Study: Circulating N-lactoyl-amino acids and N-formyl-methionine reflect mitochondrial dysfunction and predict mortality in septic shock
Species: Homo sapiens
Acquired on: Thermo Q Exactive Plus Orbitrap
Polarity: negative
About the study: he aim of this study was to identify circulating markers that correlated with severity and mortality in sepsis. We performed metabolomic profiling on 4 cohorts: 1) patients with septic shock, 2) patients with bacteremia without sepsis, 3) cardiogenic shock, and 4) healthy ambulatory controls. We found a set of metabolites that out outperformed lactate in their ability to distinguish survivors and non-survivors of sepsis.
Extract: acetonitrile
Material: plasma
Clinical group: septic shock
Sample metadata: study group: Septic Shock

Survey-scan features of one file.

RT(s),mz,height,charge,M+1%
167,133.051,1.0e6,-,-
167,254.016,8.5e5,1,6
167,200.017,2.6e5,-,-
167,73.041,1.8e5,-,-
167,132.067,1.7e5,-,-
167,227.087,1.5e5,-,-
167,236.005,1.5e5,-,-
167,177.051,1.4e5,-,-
167,233.104,1.0e5,-,-
167,174.041,1.0e5,-,-
167,365.037,7.5e4,-,-
167,290.078,6.7e4,-,-
169,282.047,8.1e5,-,-
169,145.025,7.2e5,-,-
169,143.108,6.4e5,1,9
169,337.053,4.8e5,-,-
169,232.119,4.5e5,-,-
169,190.036,3.5e5,-,-
169,117.051,2.9e5,-,-
169,222.070,2.6e5,1,19
169,152.083,2.6e5,-,-
169,257.078,2.6e5,-,-
169,117.059,2.5e5,-,-
169,252.072,2.0e5,-,-
169,210.089,2.0e5,-,-
169,204.051,1.9e5,-,-
169,117.013,1.6e5,-,-
169,153.042,1.4e5,-,-
169,207.051,1.4e5,-,-
169,363.076,1.4e5,-,-
169,74.025,1.2e5,-,-
169,216.015,1.0e5,-,-
169,172.022,9.9e4,-,-
169,167.066,9.8e4,-,-
169,474.075,9.6e4,-,-
169,214.055,8.9e4,-,-
169,78.986,8.5e4,-,-
169,276.036,8.4e4,-,-
169,171.139,6.8e4,-,-
170,279.036,7.0e5,1,11
